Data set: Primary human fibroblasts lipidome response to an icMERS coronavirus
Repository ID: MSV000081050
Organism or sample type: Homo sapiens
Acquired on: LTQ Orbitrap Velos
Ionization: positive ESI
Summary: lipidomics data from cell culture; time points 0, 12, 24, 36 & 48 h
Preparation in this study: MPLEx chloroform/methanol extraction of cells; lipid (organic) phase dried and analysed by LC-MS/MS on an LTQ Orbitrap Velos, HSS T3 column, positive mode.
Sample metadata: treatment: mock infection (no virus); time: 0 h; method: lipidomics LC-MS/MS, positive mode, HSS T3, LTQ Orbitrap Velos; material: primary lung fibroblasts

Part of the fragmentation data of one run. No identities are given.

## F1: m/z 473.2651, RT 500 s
(341.347, 19)
(371.304, 32)
(383.259, 30)
(413.165, 46)
(414.406, 22)
(415.306, 32)
(417.217, 45)
(427.369, 18)
(441.462, 20)
(445.187, 20)
(448.150, 25)
(455.232, 100)
(456.205, 56)
(465.403, 43)

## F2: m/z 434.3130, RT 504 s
(127.090, 4)
(155.176, 4)
(210.182, 5)
(227.209, 6)
(321.999, 4)
(322.988, 6)
(334.906, 8)
(371.363, 5)
(374.256, 6)
(376.349, 100)
(388.421, 4)
(416.375, 43)
(417.441, 12)
(425.170, 5)

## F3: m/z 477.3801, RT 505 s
(102.079, 100)
(250.300, 3)
(364.412, 12)
(365.355, 3)
(376.270, 15)
(377.390, 3)
(390.365, 9)
(417.259, 2)
(419.221, 2)
(431.449, 2)
(445.457, 4)
(459.319, 10)
(460.462, 12)
(469.066, 2)

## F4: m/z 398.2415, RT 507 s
(138.123, 5)
(252.252, 6)
(300.208, 7)
(324.383, 4)
(335.105, 11)
(338.263, 11)
(341.398, 7)
(352.433, 4)
(353.366, 13)
(356.210, 4)
(362.441, 6)
(371.659, 5)
(380.321, 100)
(381.326, 40)

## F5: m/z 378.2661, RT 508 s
(248.301, 12)
(294.247, 10)
(295.250, 16)
(302.185, 10)
(304.094, 30)
(315.140, 8)
(318.181, 10)
(333.259, 14)
(336.258, 9)
(342.225, 23)
(346.256, 9)
(350.425, 12)
(360.352, 100)
(361.233, 33)

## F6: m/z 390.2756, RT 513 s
(223.255, 7)
(274.268, 8)
(293.291, 25)
(306.260, 15)
(307.251, 11)
(315.214, 7)
(316.344, 11)
(327.336, 9)
(345.327, 8)
(348.178, 15)
(355.201, 10)
(359.742, 14)
(372.330, 100)
(373.307, 37)

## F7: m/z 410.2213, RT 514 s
(154.121, 13)
(204.152, 12)
(221.200, 11)
(309.266, 31)
(327.285, 38)
(336.213, 55)
(347.381, 18)
(352.378, 14)
(364.255, 13)
(365.340, 19)
(391.480, 24)
(392.385, 100)
(393.279, 57)
(395.334, 18)

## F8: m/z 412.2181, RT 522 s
(309.217, 9)
(310.287, 15)
(311.231, 12)
(328.179, 28)
(329.209, 55)
(338.391, 22)
(349.210, 9)
(352.220, 18)
(354.214, 18)
(367.327, 16)
(377.318, 9)
(393.337, 34)
(394.427, 100)
(395.406, 86)

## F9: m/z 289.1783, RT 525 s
(88.121, 13)
(106.103, 47)
(149.059, 12)
(207.173, 8)
(227.228, 13)
(229.117, 19)
(231.270, 8)
(233.157, 8)
(243.255, 14)
(247.195, 15)
(257.122, 7)
(261.200, 38)
(271.208, 100)
(272.215, 15)

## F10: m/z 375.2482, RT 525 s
(374.120, 1)
(374.143, 1)
(374.164, 1)
(374.244, 100)
(374.340, 1)
(374.360, 1)
(374.382, 1)
(374.405, 1)
(375.248, 23)

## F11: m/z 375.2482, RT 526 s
(98.039, 3)
(209.162, 13)
(221.201, 4)
(253.270, 4)
(270.264, 10)
(275.298, 7)
(290.179, 3)
(292.211, 11)
(293.223, 99)
(302.188, 45)
(356.371, 5)
(357.354, 45)
(358.285, 100)
(359.347, 5)

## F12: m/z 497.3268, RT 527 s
(181.139, 9)
(232.278, 8)
(235.019, 11)
(341.296, 7)
(395.432, 10)
(410.303, 100)
(437.257, 37)
(439.352, 29)
(451.269, 15)
(452.821, 13)
(475.923, 7)
(479.312, 83)
(480.357, 62)
(488.396, 7)

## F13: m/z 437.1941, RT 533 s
(98.984, 1)
(120.925, 1)
(129.053, 1)
(140.107, 10)
(162.205, 1)
(208.769, 1)
(210.185, 7)
(227.211, 4)
(335.414, 1)
(336.194, 3)
(369.892, 1)
(374.244, 1)
(392.282, 9)
(437.193, 100)

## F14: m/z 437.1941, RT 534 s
(210.157, 17)
(228.234, 14)
(310.148, 10)
(321.242, 6)
(336.321, 11)
(360.357, 8)
(377.168, 15)
(379.308, 15)
(390.296, 9)
(391.437, 12)
(392.309, 100)
(401.464, 8)
(419.402, 66)
(420.333, 45)

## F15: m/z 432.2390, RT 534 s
(98.984, 100)
(128.954, 12)
(133.085, 15)
(142.977, 8)
(177.852, 9)
(184.988, 7)
(208.954, 20)
(210.951, 25)
(297.925, 7)
(331.130, 20)
(352.650, 7)
(387.195, 22)
(402.710, 7)
(403.136, 7)

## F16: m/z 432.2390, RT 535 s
(208.989, 7)
(279.084, 6)
(291.204, 7)
(320.976, 21)
(322.997, 26)
(347.061, 7)
(372.368, 15)
(386.447, 13)
(387.318, 85)
(389.264, 7)
(390.287, 6)
(397.264, 9)
(414.427, 38)
(415.315, 100)

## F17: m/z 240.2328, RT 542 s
(122.058, 10)
(125.144, 9)
(138.075, 15)
(139.143, 16)
(157.089, 12)
(167.202, 32)
(180.095, 16)
(181.132, 40)
(183.127, 12)
(192.967, 12)
(199.107, 25)
(217.884, 10)
(222.249, 100)
(223.137, 92)

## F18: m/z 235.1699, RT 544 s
(118.104, 7)
(123.103, 8)
(133.086, 8)
(135.079, 7)
(147.093, 10)
(151.048, 10)
(166.997, 8)
(175.202, 17)
(177.158, 13)
(179.166, 32)
(189.161, 12)
(191.159, 15)
(193.107, 17)
(217.164, 100)

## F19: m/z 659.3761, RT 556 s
(320.938, 38)
(343.179, 19)
(345.852, 20)
(383.272, 24)
(468.384, 28)
(561.429, 20)
(571.373, 28)
(596.883, 26)
(613.750, 25)
(615.208, 24)
(616.323, 100)
(633.257, 24)
(641.563, 26)
(642.672, 45)

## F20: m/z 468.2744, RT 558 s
(156.062, 17)
(182.934, 19)
(371.249, 18)
(383.157, 26)
(407.952, 43)
(409.204, 18)
(410.349, 100)
(422.508, 18)
(423.479, 26)
(425.116, 18)
(436.377, 27)
(449.472, 22)
(450.379, 78)
(451.395, 73)

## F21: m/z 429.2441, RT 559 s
(98.984, 37)
(149.045, 12)
(208.953, 24)
(211.945, 4)
(333.729, 4)
(341.018, 33)
(359.029, 38)
(359.268, 3)
(370.965, 8)
(371.957, 9)
(412.218, 100)

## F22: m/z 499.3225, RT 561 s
(181.126, 21)
(311.237, 24)
(327.222, 26)
(333.206, 19)
(399.975, 44)
(412.405, 48)
(426.408, 28)
(434.952, 37)
(439.399, 100)
(441.288, 28)
(457.215, 41)
(481.344, 83)
(482.300, 27)
(491.061, 53)

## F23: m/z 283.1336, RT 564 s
(109.101, 4)
(123.117, 3)
(133.087, 3)
(135.116, 3)
(149.059, 5)
(161.060, 42)
(195.102, 4)
(227.083, 22)
(237.091, 8)
(237.131, 3)
(255.102, 4)
(265.122, 100)
(265.216, 7)
(283.129, 55)

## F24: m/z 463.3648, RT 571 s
(221.204, 5)
(348.845, 5)
(376.393, 100)
(400.312, 6)
(401.313, 7)
(403.298, 14)
(404.177, 5)
(405.323, 13)
(407.162, 10)
(417.460, 5)
(418.403, 6)
(427.241, 5)
(445.263, 19)
(446.247, 60)

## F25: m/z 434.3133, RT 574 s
(319.299, 13)
(321.091, 16)
(323.092, 15)
(333.383, 22)
(371.279, 21)
(374.147, 12)
(376.428, 73)
(377.377, 13)
(389.395, 74)
(390.432, 16)
(392.364, 34)
(416.457, 100)
(417.341, 53)
(425.773, 21)

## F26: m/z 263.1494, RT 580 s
(125.069, 6)
(132.053, 100)
(141.020, 69)
(149.051, 9)
(179.073, 6)
(189.080, 6)
(193.131, 7)
(203.131, 9)
(205.170, 13)
(207.087, 30)
(217.105, 23)
(221.075, 5)
(227.191, 8)
(245.187, 92)

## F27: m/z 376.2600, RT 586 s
(209.142, 8)
(270.258, 11)
(292.273, 8)
(293.224, 100)
(302.184, 25)
(303.251, 9)
(313.217, 8)
(318.257, 11)
(320.195, 7)
(331.296, 59)
(341.340, 11)
(357.269, 7)
(358.277, 84)
(359.290, 26)

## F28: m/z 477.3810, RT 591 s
(102.117, 100)
(250.194, 47)
(365.306, 10)
(377.313, 21)
(390.355, 27)
(392.367, 12)
(395.082, 10)
(414.402, 9)
(417.276, 25)
(419.353, 33)
(421.311, 22)
(459.443, 75)
(460.363, 43)
(469.204, 31)

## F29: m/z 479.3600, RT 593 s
(102.128, 12)
(208.901, 4)
(239.062, 4)
(308.197, 56)
(374.244, 37)
(392.255, 100)
(402.239, 44)

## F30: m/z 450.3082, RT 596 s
(99.001, 5)
(136.996, 5)
(167.054, 8)
(183.819, 7)
(187.847, 6)
(308.197, 67)
(319.136, 6)
(374.244, 42)
(377.265, 8)
(381.857, 6)
(392.254, 100)

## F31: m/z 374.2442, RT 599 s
(290.288, 20)
(291.342, 8)
(292.296, 9)
(311.342, 16)
(314.753, 10)
(317.224, 11)
(318.259, 16)
(329.240, 44)
(330.137, 13)
(339.290, 15)
(341.353, 11)
(356.353, 70)
(357.271, 100)
(358.086, 50)

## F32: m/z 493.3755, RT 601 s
(102.080, 69)
(248.299, 7)
(380.263, 7)
(381.390, 15)
(392.254, 100)
(393.162, 6)
(408.354, 8)
(417.680, 11)
(435.346, 10)
(448.324, 9)
(461.536, 10)
(475.382, 23)
(476.426, 35)
(478.446, 6)

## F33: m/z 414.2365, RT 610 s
(175.171, 13)
(225.183, 12)
(285.221, 12)
(295.326, 18)
(326.363, 13)
(345.832, 10)
(351.433, 36)
(354.288, 24)
(355.332, 11)
(357.340, 14)
(369.281, 73)
(379.329, 20)
(396.453, 79)
(397.341, 100)

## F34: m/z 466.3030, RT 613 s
(235.119, 15)
(236.127, 7)
(253.131, 3)
(291.194, 100)
(319.177, 25)
(320.185, 8)
(337.187, 66)
(375.252, 50)
(421.244, 5)

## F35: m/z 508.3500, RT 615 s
(133.047, 16)
(341.319, 17)
(411.105, 19)
(421.329, 64)
(424.462, 20)
(435.388, 22)
(445.350, 20)
(448.448, 68)
(450.397, 38)
(463.345, 17)
(490.451, 100)
(491.441, 55)
(496.417, 25)
(499.492, 89)

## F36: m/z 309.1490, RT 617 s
(149.100, 5)
(207.137, 17)
(208.052, 16)
(224.150, 8)
(225.273, 5)
(231.235, 10)
(249.109, 9)
(251.134, 5)
(253.242, 5)
(263.173, 9)
(273.231, 12)
(277.212, 7)
(291.217, 100)
(292.135, 9)

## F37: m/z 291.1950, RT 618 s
(137.051, 6)
(149.039, 7)
(151.192, 17)
(163.107, 6)
(169.125, 8)
(207.130, 12)
(215.255, 5)
(217.127, 5)
(231.134, 10)
(233.221, 9)
(235.220, 13)
(263.181, 12)
(273.145, 100)
(274.058, 15)

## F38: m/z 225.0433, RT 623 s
(105.033, 25)
(108.904, 3)
(123.056, 4)
(123.117, 4)
(165.054, 3)
(166.958, 100)
(179.180, 4)
(183.112, 4)
(184.969, 8)
(197.096, 4)
(207.113, 4)
(207.174, 12)
(209.029, 16)
(211.008, 5)

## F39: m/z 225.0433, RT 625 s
(105.053, 5)
(111.123, 4)
(137.163, 7)
(141.072, 6)
(147.115, 4)
(151.182, 10)
(163.154, 3)
(165.089, 11)
(183.133, 16)
(193.113, 7)
(207.260, 100)
(209.117, 22)
(209.778, 3)
(211.020, 12)

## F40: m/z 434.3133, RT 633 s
(98.984, 25)
(102.128, 100)
(117.132, 4)
(128.954, 8)
(184.855, 4)
(211.775, 4)
(266.187, 8)
(298.285, 5)
(319.239, 5)
(325.258, 5)
(328.153, 4)
(343.851, 4)
(350.244, 42)
(376.258, 10)

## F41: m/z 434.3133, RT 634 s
(102.117, 45)
(316.242, 6)
(323.066, 16)
(350.257, 100)
(374.407, 7)
(375.370, 8)
(376.435, 17)
(389.338, 14)
(392.330, 6)
(398.473, 13)
(399.423, 6)
(416.284, 41)
(417.376, 15)
(425.367, 31)

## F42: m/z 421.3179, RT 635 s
(319.225, 58)
(320.209, 2)
(337.247, 12)
(375.456, 4)
(376.332, 100)
(403.272, 3)
(404.349, 2)

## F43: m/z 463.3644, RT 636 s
(279.202, 8)
(299.349, 7)
(316.197, 6)
(323.266, 5)
(358.723, 5)
(376.320, 54)
(377.221, 5)
(401.399, 6)
(403.177, 12)
(405.332, 10)
(445.396, 47)
(446.181, 100)
(447.199, 6)
(455.196, 69)

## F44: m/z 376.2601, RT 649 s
(260.296, 10)
(274.269, 30)
(275.215, 36)
(291.274, 22)
(292.278, 65)
(293.307, 100)
(302.224, 40)
(306.300, 29)
(313.306, 15)
(317.210, 11)
(318.063, 19)
(331.369, 28)
(358.389, 88)
(359.363, 43)

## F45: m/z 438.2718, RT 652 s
(379.197, 5)
(381.261, 3)
(383.260, 5)
(393.316, 5)
(394.261, 30)
(395.030, 2)
(421.330, 18)
(422.243, 100)

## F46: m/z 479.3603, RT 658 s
(367.379, 12)
(392.261, 100)
(419.394, 2)
(421.307, 3)
(461.233, 11)
(462.422, 5)
(470.724, 3)

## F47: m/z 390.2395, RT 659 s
(223.104, 5)
(306.174, 100)
(307.143, 16)
(362.320, 6)
(372.330, 18)
(373.308, 4)

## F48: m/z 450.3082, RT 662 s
(206.245, 5)
(249.090, 5)
(321.286, 5)
(336.305, 20)
(337.315, 59)
(377.345, 7)
(392.274, 100)
(393.229, 4)
(394.367, 5)
(405.362, 17)
(414.379, 5)
(418.283, 8)
(432.397, 28)
(433.170, 16)

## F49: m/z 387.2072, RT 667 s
(151.017, 19)
(223.128, 12)
(225.065, 13)
(303.098, 16)
(326.807, 24)
(330.352, 12)
(331.152, 38)
(342.974, 31)
(345.299, 12)
(351.304, 12)
(359.332, 12)
(360.980, 19)
(369.225, 100)
(370.334, 28)

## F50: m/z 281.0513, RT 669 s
(97.895, 1)
(98.885, 1)
(109.100, 1)
(111.121, 1)
(137.094, 1)
(156.021, 1)
(165.088, 1)
(215.923, 1)
(235.111, 1)
(245.227, 1)
(263.144, 3)
(263.201, 2)
(275.116, 1)
(281.052, 100)

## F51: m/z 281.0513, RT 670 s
(123.077, 6)
(137.155, 4)
(139.095, 5)
(145.133, 4)
(165.136, 8)
(207.134, 11)
(221.123, 8)
(223.140, 5)
(225.174, 7)
(235.192, 7)
(245.266, 18)
(253.291, 4)
(263.176, 100)
(264.325, 9)

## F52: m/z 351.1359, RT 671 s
(138.138, 13)
(139.062, 5)
(148.984, 7)
(185.015, 12)
(248.198, 7)
(263.173, 6)
(277.286, 7)
(289.267, 6)
(291.214, 6)
(293.313, 24)
(305.281, 9)
(323.305, 6)
(333.351, 100)
(334.173, 11)

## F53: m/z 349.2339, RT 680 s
(148.993, 6)
(185.040, 7)
(191.051, 11)
(209.102, 7)
(225.043, 8)
(261.251, 14)
(265.154, 7)
(278.084, 5)
(288.991, 12)
(303.312, 12)
(313.231, 10)
(331.308, 100)
(332.196, 7)
(340.252, 7)

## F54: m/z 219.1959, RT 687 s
(89.052, 25)
(101.064, 6)
(106.989, 13)
(135.030, 12)
(145.136, 100)
(149.045, 11)
(159.992, 3)
(160.996, 4)
(163.041, 69)
(164.032, 3)
(173.097, 6)
(177.171, 5)
(178.010, 11)
(201.131, 19)

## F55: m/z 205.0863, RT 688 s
(121.096, 9)
(123.115, 14)
(135.157, 43)
(146.908, 13)
(148.084, 10)
(149.142, 47)
(159.050, 8)
(162.184, 29)
(163.070, 16)
(164.014, 4)
(187.126, 100)
(198.220, 9)

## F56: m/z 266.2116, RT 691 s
(94.063, 5)
(105.034, 7)
(147.081, 25)
(158.048, 5)
(223.979, 46)
(224.979, 100)
(232.748, 7)

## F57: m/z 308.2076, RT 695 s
(124.054, 8)
(137.092, 10)
(207.150, 45)
(217.855, 11)
(221.192, 12)
(222.199, 19)
(223.210, 12)
(232.272, 12)
(249.084, 12)
(255.311, 9)
(265.281, 15)
(266.336, 9)
(290.295, 84)
(291.254, 100)

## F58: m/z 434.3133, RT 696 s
(274.290, 27)
(322.111, 30)
(323.117, 45)
(324.020, 25)
(333.305, 22)
(346.246, 29)
(374.368, 43)
(376.424, 100)
(390.335, 21)
(398.365, 29)
(403.271, 41)
(416.370, 79)
(417.379, 72)
(425.257, 49)

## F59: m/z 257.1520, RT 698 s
(99.109, 8)
(113.074, 14)
(137.123, 8)
(161.159, 10)
(173.170, 60)
(177.080, 9)
(187.119, 100)
(197.181, 7)
(201.201, 85)
(213.147, 65)
(215.197, 23)
(225.240, 25)
(239.287, 62)
(240.302, 25)

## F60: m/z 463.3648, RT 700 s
(90.039, 5)
(120.138, 5)
(128.954, 47)
(164.876, 5)
(164.919, 6)
(170.193, 5)
(236.209, 5)
(359.037, 6)
(376.261, 12)
(418.307, 100)

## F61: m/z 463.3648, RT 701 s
(128.922, 8)
(321.043, 6)
(345.408, 5)
(376.218, 34)
(378.122, 5)
(403.400, 10)
(405.257, 11)
(418.324, 100)
(420.016, 7)
(427.126, 10)
(431.209, 7)
(445.366, 49)
(446.281, 58)
(455.211, 14)

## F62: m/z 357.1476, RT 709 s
(145.143, 18)
(185.216, 14)
(233.242, 16)
(235.222, 23)
(255.279, 43)
(297.202, 51)
(301.369, 14)
(309.353, 11)
(311.308, 24)
(312.389, 11)
(325.331, 19)
(339.229, 100)
(341.200, 30)
(348.891, 13)

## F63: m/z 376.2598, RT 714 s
(235.098, 7)
(270.317, 9)
(285.187, 12)
(292.222, 47)
(293.211, 55)
(294.333, 12)
(302.230, 33)
(306.185, 37)
(316.174, 11)
(319.221, 8)
(341.153, 7)
(357.258, 21)
(358.243, 100)
(359.243, 29)

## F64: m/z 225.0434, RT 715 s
(105.033, 26)
(108.904, 4)
(109.101, 4)
(123.081, 3)
(123.117, 4)
(147.044, 3)
(165.055, 3)
(166.958, 100)
(179.179, 4)
(183.113, 4)
(184.968, 4)
(197.097, 4)
(207.174, 7)
(209.029, 16)

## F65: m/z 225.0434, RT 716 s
(105.033, 6)
(121.157, 7)
(155.092, 4)
(167.164, 8)
(169.016, 6)
(179.213, 35)
(183.069, 10)
(183.929, 8)
(189.171, 4)
(197.223, 8)
(207.199, 100)
(208.026, 4)
(209.155, 17)
(211.088, 8)

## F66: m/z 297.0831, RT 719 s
(112.970, 12)
(126.982, 16)
(135.090, 6)
(171.055, 6)
(193.218, 10)
(219.169, 11)
(223.264, 8)
(233.194, 11)
(247.202, 13)
(251.270, 16)
(261.219, 20)
(265.272, 15)
(279.228, 100)
(281.065, 40)

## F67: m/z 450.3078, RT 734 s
(178.151, 6)
(336.404, 23)
(337.399, 74)
(365.352, 9)
(376.360, 6)
(377.406, 8)
(387.138, 6)
(390.369, 8)
(391.294, 8)
(392.340, 100)
(405.457, 10)
(414.306, 13)
(433.376, 17)
(441.469, 6)

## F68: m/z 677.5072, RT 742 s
(98.964, 1)
(140.144, 42)
(304.900, 1)
(445.372, 2)
(474.391, 10)
(512.486, 2)
(538.369, 7)
(564.380, 2)
(565.383, 5)
(572.465, 3)
(579.942, 2)
(643.502, 5)
(645.484, 7)
(677.508, 100)

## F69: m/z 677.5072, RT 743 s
(474.445, 20)
(518.358, 5)
(531.618, 5)
(538.416, 100)
(539.485, 8)
(556.571, 10)
(565.457, 51)
(572.480, 19)
(602.535, 6)
(603.273, 5)
(630.525, 8)
(643.588, 20)
(645.642, 14)
(660.046, 10)

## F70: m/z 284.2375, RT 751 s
(160.977, 1)
(164.922, 1)
(222.970, 1)
(256.264, 7)
(284.238, 100)

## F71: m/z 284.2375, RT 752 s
(111.916, 10)
(163.175, 15)
(185.930, 13)
(225.148, 24)
(226.125, 15)
(227.059, 11)
(231.181, 7)
(239.132, 14)
(242.169, 8)
(248.164, 35)
(249.296, 11)
(256.215, 82)
(266.284, 100)
(267.241, 43)

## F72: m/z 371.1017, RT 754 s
(129.082, 3)
(147.050, 3)
(231.065, 3)
(241.197, 5)
(253.186, 3)
(255.100, 4)
(259.224, 13)
(268.286, 50)
(311.288, 4)
(315.227, 5)
(325.202, 5)
(341.336, 7)
(353.401, 15)
(355.107, 100)

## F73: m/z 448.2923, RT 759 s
(141.008, 3)
(289.171, 4)
(325.327, 3)
(364.360, 3)
(388.412, 3)
(389.211, 9)
(390.309, 100)
(392.440, 3)
(403.362, 3)
(413.420, 2)
(430.326, 13)
(431.465, 12)
(432.211, 13)
(439.784, 12)

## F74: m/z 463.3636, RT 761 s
(123.027, 8)
(128.855, 8)
(335.193, 9)
(343.393, 10)
(350.279, 10)
(375.305, 8)
(376.304, 70)
(405.168, 9)
(407.433, 8)
(417.369, 11)
(418.356, 21)
(433.397, 20)
(445.220, 75)
(446.231, 100)

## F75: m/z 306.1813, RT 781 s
(136.995, 22)
(159.139, 13)
(165.165, 15)
(183.164, 13)
(191.213, 13)
(194.123, 25)
(220.873, 14)
(223.192, 64)
(242.907, 16)
(260.250, 39)
(267.077, 15)
(288.196, 100)
(289.169, 27)
(297.338, 18)

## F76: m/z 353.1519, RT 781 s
(93.864, 3)
(128.953, 6)
(130.086, 21)
(151.148, 4)
(172.152, 3)
(209.078, 7)
(209.198, 3)
(234.184, 3)
(270.243, 39)
(271.248, 9)
(295.182, 9)
(325.212, 4)
(325.785, 4)
(353.151, 100)

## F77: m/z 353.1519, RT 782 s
(149.124, 13)
(193.200, 16)
(209.044, 30)
(231.227, 13)
(251.283, 14)
(265.295, 11)
(279.308, 16)
(293.192, 21)
(295.370, 50)
(307.344, 17)
(311.215, 13)
(317.261, 17)
(335.353, 100)
(336.395, 14)

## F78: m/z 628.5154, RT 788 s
(140.082, 4)
(403.353, 7)
(429.411, 4)
(489.462, 47)
(507.420, 5)
(515.449, 9)
(516.450, 100)
(517.576, 14)
(544.415, 4)
(565.501, 3)
(570.496, 5)
(592.542, 6)
(610.174, 5)
(611.587, 55)

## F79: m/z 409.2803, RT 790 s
(158.105, 6)
(282.248, 7)
(287.181, 6)
(307.243, 17)
(335.380, 8)
(349.281, 21)
(351.339, 22)
(353.252, 8)
(373.338, 10)
(377.255, 6)
(378.876, 8)
(389.481, 9)
(391.418, 100)
(392.348, 17)

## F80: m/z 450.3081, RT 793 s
(169.062, 4)
(220.174, 4)
(326.311, 3)
(365.259, 7)
(387.327, 5)
(389.279, 4)
(390.319, 4)
(391.360, 10)
(392.398, 100)
(414.307, 3)
(415.392, 4)
(432.295, 27)
(433.258, 17)
(434.356, 4)

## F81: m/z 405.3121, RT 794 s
(151.147, 3)
(155.129, 4)
(169.037, 41)
(170.073, 100)
(170.917, 4)
(187.141, 7)
(219.106, 2)
(247.174, 2)
(292.197, 8)
(325.273, 2)
(330.948, 2)
(387.235, 15)
(388.223, 3)

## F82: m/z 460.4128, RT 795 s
(140.138, 7)
(216.242, 3)
(321.371, 26)
(347.350, 15)
(348.432, 100)
(349.343, 8)
(374.803, 3)
(376.356, 4)
(400.273, 10)
(404.391, 19)
(415.240, 4)
(437.427, 3)
(442.365, 12)
(443.399, 23)

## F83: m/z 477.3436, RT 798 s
(102.083, 6)
(329.384, 3)
(390.296, 100)
(391.070, 2)
(405.052, 2)
(417.214, 6)
(418.338, 4)
(432.392, 4)
(434.987, 3)
(441.353, 3)
(459.402, 14)
(460.402, 15)
(468.317, 2)
(469.326, 4)

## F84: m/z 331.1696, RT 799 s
(148.900, 14)
(209.146, 15)
(246.871, 7)
(253.005, 18)
(255.048, 12)
(264.803, 7)
(271.237, 52)
(275.177, 19)
(287.246, 10)
(295.125, 100)
(303.214, 6)
(313.251, 70)
(314.385, 7)
(316.023, 6)

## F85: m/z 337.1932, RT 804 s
(148.998, 8)
(155.123, 7)
(187.144, 5)
(211.075, 5)
(215.177, 9)
(231.229, 7)
(263.256, 7)
(277.337, 7)
(281.220, 24)
(294.333, 5)
(305.369, 13)
(309.277, 17)
(317.044, 7)
(319.335, 100)

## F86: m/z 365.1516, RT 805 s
(107.062, 5)
(123.117, 8)
(128.953, 9)
(149.059, 10)
(157.154, 4)
(203.053, 6)
(243.101, 4)
(284.871, 5)
(307.271, 4)
(310.935, 4)
(365.151, 100)

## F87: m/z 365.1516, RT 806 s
(207.118, 5)
(237.140, 5)
(239.282, 13)
(243.150, 7)
(261.226, 12)
(291.230, 8)
(305.300, 43)
(307.336, 25)
(318.328, 9)
(319.379, 16)
(329.269, 13)
(337.975, 5)
(347.345, 100)
(348.406, 8)

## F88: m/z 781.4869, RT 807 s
(335.312, 16)
(389.342, 23)
(390.271, 100)
(520.406, 16)
(525.884, 17)
(555.555, 18)
(626.196, 24)
(694.524, 15)
(696.263, 35)
(720.663, 31)
(722.528, 19)
(737.696, 24)
(763.622, 85)
(764.537, 47)

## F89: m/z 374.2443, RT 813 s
(177.129, 27)
(244.232, 18)
(269.124, 14)
(276.079, 16)
(285.253, 14)
(290.267, 59)
(291.225, 14)
(311.247, 40)
(318.275, 32)
(329.315, 18)
(339.204, 30)
(356.296, 59)
(357.279, 100)
(358.187, 94)

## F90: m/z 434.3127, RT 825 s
(295.369, 9)
(296.242, 15)
(323.007, 34)
(333.379, 11)
(376.361, 20)
(377.200, 23)
(378.243, 12)
(389.336, 15)
(390.093, 9)
(391.271, 8)
(402.473, 19)
(416.206, 100)
(417.307, 36)
(426.153, 19)

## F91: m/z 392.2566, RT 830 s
(289.209, 3)
(290.201, 4)
(306.227, 12)
(307.207, 45)
(308.203, 33)
(309.158, 2)
(363.352, 2)
(374.274, 100)
